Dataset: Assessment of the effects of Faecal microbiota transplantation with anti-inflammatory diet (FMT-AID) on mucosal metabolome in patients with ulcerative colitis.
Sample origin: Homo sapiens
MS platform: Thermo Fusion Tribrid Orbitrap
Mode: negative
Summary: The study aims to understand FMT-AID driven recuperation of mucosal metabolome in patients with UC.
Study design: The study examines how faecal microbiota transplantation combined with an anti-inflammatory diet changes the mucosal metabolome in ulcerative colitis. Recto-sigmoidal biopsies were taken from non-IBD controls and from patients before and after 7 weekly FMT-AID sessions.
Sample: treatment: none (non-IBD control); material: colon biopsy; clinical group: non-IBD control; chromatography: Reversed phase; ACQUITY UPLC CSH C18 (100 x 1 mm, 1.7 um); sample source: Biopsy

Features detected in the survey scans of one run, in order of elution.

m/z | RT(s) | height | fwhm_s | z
678.4868 | 594 | 6.3e4 | 21 | -
387.1951 | 594 | 6.1e4 | 16 | -
490.1678 | 594 | 6.0e4 | 16 | -
75.8089 | 594 | 5.7e4 | 16 | -
401.1643 | 594 | 5.6e4 | 16 | -
75.9335 | 594 | 4.1e4 | 11 | -
76.0586 | 594 | 3.9e4 | 11 | -
391.2626 | 594 | 3.6e4 | 11 | -
417.2141 | 594 | 2.9e4 | 14 | -
556.3042 | 594 | 2.3e4 | 7 | -
313.2018 | 594 | 1.9e4 | 18 | -
532.2900 | 596 | 2.7e5 | 11 | 1
303.2440 | 596 | 2.6e5 | 16 | -
303.2466 | 596 | 1.7e5 | 18 | -
313.0790 | 596 | 1.1e5 | 7 | -
629.4567 | 596 | 1.1e5 | 12 | 1
303.2179 | 596 | 1.1e5 | 14 | -
173.4679 | 596 | 8.5e4 | 23 | -
564.2280 | 596 | 7.4e4 | 7 | -
349.2028 | 596 | 6.4e4 | 14 | -
351.1816 | 596 | 5.5e4 | 12 | -
500.2790 | 596 | 5.4e4 | 7 | -
448.1562 | 596 | 5.0e4 | 14 | -
399.2215 | 596 | 4.9e4 | 12 | -
269.1760 | 596 | 4.3e4 | 14 | -
319.2287 | 596 | 4.0e4 | 16 | -
522.2610 | 596 | 3.3e4 | 7 | -
697.4440 | 596 | 3.2e4 | 9 | -
281.1767 | 596 | 2.9e4 | 21 | -
600.2788 | 596 | 2.9e4 | 7 | -
460.1245 | 596 | 2.8e4 | 9 | -
494.3254 | 596 | 2.4e4 | 7 | -
341.1964 | 596 | 2.0e4 | 41 | -
422.1331 | 598 | 2.9e5 | 13 | 1
255.2332 | 598 | 2.2e5 | 7 | -
243.1967 | 598 | 2.1e5 | 9 | -
444.3339 | 598 | 2.0e5 | 5 | -
144.1029 | 598 | 1.0e5 | 13 | -
287.2232 | 598 | 8.5e4 | 18 | -
188.0928 | 598 | 7.9e4 | 11 | -
616.2858 | 598 | 7.6e4 | 27 | 1
241.1448 | 598 | 7.0e4 | 14 | -
485.2551 | 598 | 5.9e4 | 7 | -
343.2133 | 598 | 5.0e4 | 16 | -
275.1693 | 598 | 4.9e4 | 49 | -
301.2395 | 598 | 4.4e4 | 11 | -
433.1916 | 598 | 4.2e4 | 16 | -
303.2646 | 598 | 3.9e4 | 12 | -
303.2557 | 598 | 3.7e4 | 12 | -
273.2078 | 598 | 2.9e4 | 18 | -
361.1923 | 598 | 2.8e4 | 7 | -
245.1760 | 598 | 2.1e4 | 23 | -
209.0668 | 598 | 2.1e4 | 67 | -
334.0914 | 600 | 1.9e5 | 7 | -
666.3971 | 600 | 1.5e5 | 9 | 1
201.1496 | 600 | 1.4e5 | 11 | -
191.8604 | 600 | 1.3e5 | 13 | -
302.0821 | 600 | 1.2e5 | 5 | -
583.4747 | 600 | 1.2e5 | 9 | -
193.8575 | 600 | 1.1e5 | 13 | -
361.2388 | 600 | 8.8e4 | 9 | -
449.1745 | 600 | 7.3e4 | 14 | 1
388.2110 | 600 | 6.5e4 | 13 | -
327.1641 | 600 | 5.0e4 | 48 | -
329.0240 | 600 | 4.9e4 | 34 | -
201.8893 | 600 | 4.8e4 | 11 | -
507.1965 | 600 | 4.8e4 | 14 | -
327.2184 | 600 | 4.6e4 | 20 | -
683.3988 | 600 | 4.6e4 | 7 | -
405.1062 | 600 | 4.5e4 | 11 | -
682.3920 | 600 | 4.0e4 | 7 | -
344.0764 | 600 | 3.9e4 | 60 | -
514.2854 | 600 | 3.9e4 | 93 | -
183.0299 | 600 | 3.5e4 | 37 | -
540.3687 | 600 | 3.2e4 | 11 | -
210.0409 | 600 | 2.7e4 | 35 | -
315.2175 | 600 | 2.6e4 | 23 | -
421.2277 | 600 | 2.5e4 | 27 | -
325.2387 | 602 | 2.5e5 | 14 | 1
309.2073 | 602 | 2.3e5 | 11 | 1
281.2487 | 602 | 1.9e5 | 5 | -
470.3495 | 602 | 1.6e5 | 5 | -
129.9757 | 602 | 1.4e5 | 30 | -
254.6232 | 602 | 1.4e5 | 41 | 2
425.1643 | 602 | 1.1e5 | 13 | -
278.0826 | 602 | 9.8e4 | 5 | -
187.0070 | 602 | 9.5e4 | 23 | -
299.2597 | 602 | 9.3e4 | 11 | -
327.2545 | 602 | 8.9e4 | 39 | -
339.1659 | 602 | 7.4e4 | 9 | -
409.1916 | 602 | 6.7e4 | 11 | -
279.2240 | 602 | 6.6e4 | 11 | -
313.9963 | 602 | 6.0e4 | 27 | -
327.1806 | 602 | 5.2e4 | 44 | -
380.2813 | 602 | 5.2e4 | 7 | -
295.1917 | 602 | 5.0e4 | 18 | -
299.0143 | 602 | 4.3e4 | 25 | -
195.8546 | 602 | 4.0e4 | 11 | -
516.2744 | 602 | 3.9e4 | 18 | -
238.0723 | 602 | 3.9e4 | 9 | -
178.0145 | 602 | 3.3e4 | 120 | -
207.0122 | 602 | 2.9e4 | 50 | -
253.1811 | 602 | 2.8e4 | 16 | -
243.0335 | 602 | 2.8e4 | 42 | -
289.1484 | 602 | 2.3e4 | 18 | -
162.0195 | 602 | 2.2e4 | 123 | -
467.2482 | 602 | 2.1e4 | 37 | -
245.0492 | 602 | 2.1e4 | 25 | -
92.0069 | 602 | 2.0e4 | 37 | -
239.0774 | 602 | 1.8e4 | 181 | -
347.2209 | 603 | 2.8e5 | 11 | 1
275.1656 | 603 | 2.7e5 | 5 | -
642.3970 | 603 | 1.9e5 | 11 | 1
415.2085 | 603 | 1.7e5 | 11 | 1
265.1575 | 603 | 1.4e5 | 121 | -
559.4743 | 603 | 9.2e4 | 9 | 1
466.1671 | 603 | 7.6e4 | 13 | -
658.3921 | 603 | 7.0e4 | 9 | 1
341.1797 | 603 | 6.8e4 | 77 | -
203.0020 | 603 | 6.6e4 | 27 | -
377.1644 | 603 | 6.5e4 | 13 | -
110.9757 | 603 | 5.9e4 | 20 | -
153.8685 | 603 | 5.1e4 | 21 | -
325.2029 | 603 | 5.0e4 | 14 | -
315.2102 | 603 | 4.5e4 | 9 | -
483.1959 | 603 | 4.3e4 | 9 | -
395.1538 | 603 | 4.2e4 | 9 | -
483.2434 | 603 | 4.2e4 | 57 | -
231.0276 | 603 | 4.0e4 | 21 | -
394.1824 | 603 | 3.9e4 | 9 | -
393.2137 | 603 | 3.7e4 | 11 | -
396.1385 | 603 | 3.4e4 | 7 | -
418.1802 | 603 | 3.3e4 | 16 | -
155.8655 | 603 | 3.2e4 | 18 | -
383.1769 | 603 | 3.1e4 | 7 | -
297.2076 | 603 | 2.9e4 | 37 | -
353.2013 | 603 | 2.8e4 | 18 | -
364.2113 | 603 | 2.7e4 | 9 | -
239.1654 | 605 | 2.9e5 | 7 | -
234.1581 | 605 | 2.1e5 | 7 | -
248.9607 | 605 | 1.8e5 | 35 | -
271.1919 | 605 | 1.8e5 | 9 | -
146.9658 | 605 | 1.6e5 | 37 | -
494.2895 | 605 | 1.5e5 | 9 | -
264.0880 | 605 | 1.3e5 | 7 | -
255.1969 | 605 | 1.3e5 | 12 | -
102.9567 | 605 | 1.2e5 | 37 | -
424.1568 | 605 | 1.2e5 | 13 | -
180.9730 | 605 | 1.1e5 | 37 | -
316.9483 | 605 | 8.7e4 | 37 | -
365.2703 | 605 | 8.3e4 | 7 | -
283.1918 | 605 | 7.8e4 | 16 | -
229.1811 | 605 | 7.4e4 | 7 | -
492.2731 | 605 | 6.9e4 | 9 | -
506.3619 | 605 | 5.7e4 | 21 | -
544.3781 | 605 | 5.4e4 | 20 | -
661.3997 | 605 | 4.9e4 | 9 | -
341.2337 | 605 | 4.7e4 | 18 | -
208.9216 | 605 | 4.5e4 | 44 | -
104.9538 | 605 | 4.0e4 | 42 | -
119.9469 | 605 | 3.8e4 | 30 | -
885.5519 | 605 | 3.8e4 | 13 | -
392.2086 | 605 | 3.7e4 | 51 | -
307.1920 | 605 | 3.5e4 | 11 | -
365.1410 | 605 | 3.3e4 | 44 | -
499.3114 | 605 | 2.2e4 | 42 | -
160.9354 | 605 | 2.2e4 | 9 | -
184.9159 | 605 | 2.0e4 | 44 | -
325.1487 | 605 | 1.9e4 | 63 | -
335.2233 | 607 | 2.4e5 | 23 | 1
337.2390 | 607 | 1.2e5 | 14 | 1
427.1645 | 607 | 1.2e5 | 14 | 1
247.1705 | 607 | 1.1e5 | 7 | -
268.1709 | 607 | 1.0e5 | 7 | -
402.3596 | 607 | 9.1e4 | 7 | -
389.2376 | 607 | 7.3e4 | 14 | -
347.2001 | 607 | 4.8e4 | 16 | -
322.1666 | 607 | 4.2e4 | 9 | -
624.4261 | 607 | 3.8e4 | 16 | -
457.2815 | 607 | 2.8e4 | 42 | -
556.3034 | 607 | 2.6e4 | 7 | -
624.3406 | 607 | 2.2e4 | 37 | -
165.0556 | 607 | 2.0e4 | 33 | -
267.1969 | 609 | 1.8e5 | 9 | -
662.3666 | 609 | 1.7e5 | 11 | 1
257.2125 | 609 | 1.4e5 | 9 | -
584.3499 | 609 | 1.3e5 | 11 | 1
265.0834 | 609 | 1.1e5 | 5 | -
437.2918 | 609 | 1.1e5 | 12 | -
441.2503 | 609 | 9.6e4 | 16 | 1
490.3314 | 609 | 5.1e4 | 9 | -
431.2213 | 609 | 3.1e4 | 12 | -
377.2106 | 609 | 3.0e4 | 7 | -
611.3692 | 609 | 2.3e4 | 7 | -
295.2645 | 609 | 2.0e4 | 12 | -
594.3505 | 609 | 1.9e4 | 7 | -
443.2579 | 610 | 2.9e5 | 7 | -
476.3156 | 610 | 1.6e5 | 10 | 1
66.0421 | 610 | 1.0e5 | 11 | -
357.2805 | 610 | 5.5e4 | 21 | 1
345.1326 | 610 | 4.2e4 | 10 | -
66.0426 | 610 | 3.8e4 | 9 | -
680.3250 | 610 | 3.1e4 | 9 | -
66.1535 | 610 | 3.0e4 | 7 | -
666.3099 | 610 | 2.2e4 | 7 | -
221.1548 | 612 | 2.8e5 | 7 | -
408.1617 | 612 | 9.5e4 | 19 | 1
239.0676 | 612 | 4.0e4 | 12 | -
265.1812 | 612 | 3.0e4 | 7 | -
448.3263 | 612 | 1.5e4 | 7 | -
138.0560 | 612 | 1.3e4 | 18 | -
472.3654 | 614 | 1.7e5 | 7 | -
283.2646 | 614 | 1.6e5 | 9 | -
516.2952 | 614 | 1.5e5 | 12 | 1
548.2334 | 614 | 4.4e4 | 9 | -
329.2703 | 614 | 3.6e4 | 9 | -
484.2848 | 614 | 3.3e4 | 9 | -
511.3046 | 614 | 3.0e4 | 21 | -
584.2828 | 614 | 2.1e4 | 9 | -
506.3084 | 614 | 1.9e4 | 9 | -
171.9469 | 614 | 1.8e4 | 14 | -
417.2293 | 614 | 1.8e4 | 12 | -
595.2899 | 614 | 1.3e4 | 19 | -
606.2518 | 616 | 1.1e5 | 10 | 1
406.2357 | 616 | 1.0e5 | 7 | -
315.1970 | 616 | 6.1e4 | 10 | -
642.3012 | 616 | 4.6e4 | 10 | -
564.2847 | 616 | 4.2e4 | 9 | -
385.2004 | 616 | 2.8e4 | 7 | -
339.2545 | 616 | 2.8e4 | 23 | -
591.3043 | 616 | 1.8e4 | 7 | -
165.0408 | 617 | 2.2e5 | 7 | -
276.1973 | 617 | 9.6e4 | 7 | -
253.0833 | 617 | 6.1e4 | 23 | -
305.2127 | 617 | 5.8e4 | 9 | -
497.3496 | 617 | 4.8e4 | 10 | -
644.3948 | 617 | 4.6e4 | 9 | -
472.2470 | 617 | 2.2e4 | 23 | -
801.5397 | 617 | 1.6e4 | 7 | -
285.2075 | 619 | 1.6e5 | 7 | -
192.9289 | 619 | 8.3e4 | 32 | -
158.9785 | 619 | 7.2e4 | 37 | -
367.1590 | 619 | 6.4e4 | 42 | -
478.2948 | 619 | 5.0e4 | 39 | -
337.2003 | 619 | 4.5e4 | 9 | -
146.9233 | 619 | 4.4e4 | 32 | -
129.9363 | 619 | 3.7e4 | 26 | -
267.2334 | 619 | 3.7e4 | 10 | -
493.2943 | 619 | 3.6e4 | 51 | -
173.9261 | 619 | 3.2e4 | 28 | -
260.9166 | 619 | 2.7e4 | 30 | -
363.2546 | 619 | 2.1e4 | 18 | -
226.9661 | 619 | 1.9e4 | 26 | -
452.9235 | 619 | 1.9e4 | 9 | -
114.0560 | 619 | 1.9e4 | 103 | -
173.0818 | 619 | 1.5e4 | 28 | -
126.0308 | 619 | 1.4e4 | 37 | -
191.9187 | 619 | 1.4e4 | 9 | -
556.3420 | 621 | 4.1e4 | 9 | -
532.3416 | 621 | 4.0e4 | 9 | -
495.2802 | 621 | 3.3e4 | 67 | -
342.2477 | 621 | 3.3e4 | 35 | -
242.9437 | 621 | 3.2e4 | 35 | -
384.9360 | 621 | 3.0e4 | 23 | -
328.9043 | 621 | 2.9e4 | 28 | -
550.3892 | 621 | 2.3e4 | 21 | -
369.2288 | 621 | 2.1e4 | 12 | -
604.3609 | 621 | 1.9e4 | 11 | -
102.9334 | 621 | 1.8e4 | 26 | -
409.2731 | 621 | 1.5e4 | 16 | -
733.5519 | 623 | 2.3e5 | 23 | 1
415.3186 | 623 | 1.2e5 | 7 | -
339.2155 | 623 | 9.7e4 | 11 | -
522.2847 | 623 | 8.4e4 | 39 | 1
805.2212 | 623 | 7.4e4 | 11 | 1
435.2761 | 623 | 6.9e4 | 7 | -
719.2751 | 623 | 5.1e4 | 9 | -
788.5469 | 623 | 4.3e4 | 33 | 1
305.1893 | 623 | 4.2e4 | 12 | -
509.2890 | 623 | 3.9e4 | 42 | -
597.3059 | 623 | 3.5e4 | 42 | -
194.9243 | 623 | 3.2e4 | 30 | -
571.2901 | 623 | 3.1e4 | 42 | -
525.3033 | 623 | 2.0e4 | 30 | -
310.9317 | 623 | 1.6e4 | 18 | -
148.9389 | 623 | 1.5e4 | 23 | -
471.3367 | 624 | 2.8e5 | 7 | -
331.2049 | 624 | 1.9e5 | 7 | -
431.2033 | 624 | 1.2e5 | 7 | -
389.2704 | 624 | 9.8e4 | 7 | -
455.2484 | 624 | 7.8e4 | 46 | 1
885.5525 | 624 | 5.6e4 | 11 | 1
353.1874 | 624 | 5.4e4 | 9 | -
341.2338 | 624 | 5.4e4 | 7 | -
619.2903 | 624 | 3.7e4 | 46 | 1
381.2655 | 624 | 2.7e4 | 7 | -
747.5200 | 624 | 2.5e4 | 30 | -
435.2886 | 624 | 2.4e4 | 39 | -
407.2033 | 624 | 2.4e4 | 9 | -
148.9187 | 624 | 2.3e4 | 28 | -
157.0117 | 624 | 2.3e4 | 32 | -
536.3004 | 624 | 2.3e4 | 9 | -
309.1749 | 624 | 2.1e4 | 105 | -
835.5367 | 624 | 2.1e4 | 16 | -
469.2271 | 624 | 1.7e4 | 33 | -
307.2050 | 624 | 1.6e4 | 9 | -
112.9874 | 624 | 1.3e4 | 18 | -
88.0403 | 624 | 1.3e4 | 25 | -
371.2445 | 626 | 3.0e5 | 9 | 1
307.2282 | 626 | 2.7e5 | 7 | -
326.1881 | 626 | 2.1e5 | 81 | -
377.2736 | 626 | 1.8e5 | 41 | 1
599.3216 | 626 | 6.8e4 | 37 | 1
467.2789 | 626 | 3.9e4 | 118 | -
393.1725 | 626 | 3.9e4 | 39 | -
451.2837 | 626 | 3.9e4 | 46 | -
414.3233 | 626 | 3.7e4 | 16 | -
112.0516 | 626 | 3.5e4 | 214 | -
369.3016 | 626 | 2.6e4 | 21 | -
833.5211 | 626 | 2.6e4 | 30 | 1
359.1481 | 626 | 2.5e4 | 9 | -
211.1704 | 626 | 2.3e4 | 12 | -
448.2481 | 626 | 2.0e4 | 16 | -
496.2691 | 626 | 1.9e4 | 25 | -
341.2702 | 626 | 1.8e4 | 11 | -
185.9112 | 626 | 1.7e4 | 19 | -
449.1514 | 626 | 1.6e4 | 9 | -
423.2527 | 626 | 1.5e4 | 74 | -
429.1746 | 628 | 2.8e5 | 9 | 1
267.1969 | 628 | 1.5e5 | 12 | 1
387.2159 | 628 | 1.2e5 | 9 | -
465.2243 | 628 | 1.2e5 | 9 | 1
477.1803 | 628 | 6.4e4 | 9 | -
659.5064 | 628 | 5.9e4 | 7 | -
439.2340 | 628 | 5.5e4 | 7 | -
293.1800 | 628 | 5.2e4 | 56 | -
458.1776 | 628 | 5.2e4 | 12 | -
215.9218 | 628 | 5.0e4 | 33 | -
198.9316 | 628 | 4.2e4 | 39 | -
498.2867 | 628 | 3.5e4 | 11 | -
448.1487 | 628 | 3.0e4 | 7 | -
284.8780 | 628 | 2.5e4 | 28 | -
479.1755 | 628 | 2.3e4 | 7 | -
634.4468 | 628 | 2.1e4 | 14 | -
566.2512 | 630 | 2.9e5 | 7 | -
494.3263 | 630 | 1.6e5 | 12 | 1
580.2881 | 630 | 6.9e4 | 11 | -
542.2512 | 630 | 5.6e4 | 7 | -
449.2681 | 630 | 5.6e4 | 119 | -
355.2052 | 630 | 3.7e4 | 7 | -
447.1361 | 630 | 2.4e4 | 14 | -
419.1539 | 630 | 2.3e4 | 12 | -
207.1027 | 630 | 1.8e4 | 30 | -
455.2654 | 630 | 1.5e4 | 9 | -
283.2283 | 632 | 1.3e5 | 9 | -
524.3003 | 632 | 6.1e4 | 35 | -
481.3541 | 632 | 5.5e4 | 18 | -
299.2231 | 632 | 3.9e4 | 19 | -
433.3544 | 632 | 3.0e4 | 9 | -
580.4000 | 632 | 2.7e4 | 9 | -
101.9413 | 632 | 1.6e4 | 26 | -
479.3386 | 632 | 1.4e4 | 12 | -
323.1721 | 633 | 2.2e5 | 9 | -
586.3164 | 633 | 2.1e5 | 11 | 1
355.3225 | 633 | 1.7e5 | 9 | 1
760.5601 | 633 | 1.2e5 | 16 | 1
383.3175 | 633 | 9.9e4 | 12 | 1
518.2512 | 633 | 9.0e4 | 5 | -
315.1970 | 633 | 6.0e4 | 9 | -
653.3458 | 633 | 5.3e4 | 7 | -
763.5624 | 633 | 4.4e4 | 16 | 1
528.2645 | 633 | 4.1e4 | 42 | -
479.2661 | 633 | 3.8e4 | 30 | -
353.3067 | 633 | 2.3e4 | 7 | -
483.3193 | 633 | 1.7e4 | 7 | -
103.0400 | 633 | 1.5e4 | 25 | -
552.3683 | 635 | 2.9e5 | 9 | 1
285.2440 | 635 | 1.2e5 | 9 | -
372.3128 | 635 | 8.1e4 | 9 | -
365.2318 | 635 | 7.6e4 | 9 | -
527.2614 | 635 | 6.4e4 | 7 | -
526.2951 | 635 | 6.4e4 | 9 | -
556.3267 | 635 | 6.4e4 | 7 | -
532.3788 | 635 | 4.0e4 | 9 | -
650.4417 | 635 | 3.7e4 | 10 | -
514.3311 | 635 | 3.6e4 | 12 | -
449.2453 | 635 | 3.6e4 | 5 | -
540.3321 | 635 | 2.2e4 | 35 | -
267.1719 | 635 | 1.4e4 | 10 | -
397.2062 | 635 | 1.4e4 | 12 | -
427.2630 | 637 | 1.3e5 | 9 | 1
301.1666 | 637 | 8.7e4 | 7 | -
560.3344 | 637 | 7.1e4 | 18 | 1
468.2731 | 637 | 5.0e4 | 7 | -
464.3367 | 638 | 2.4e5 | 11 | 1
464.3005 | 638 | 1.4e5 | 11 | -
600.2909 | 638 | 9.9e4 | 9 | 1
464.3421 | 638 | 9.4e4 | 9 | 1
522.2742 | 638 | 7.8e4 | 9 | -
464.3483 | 638 | 6.4e4 | 7 | -
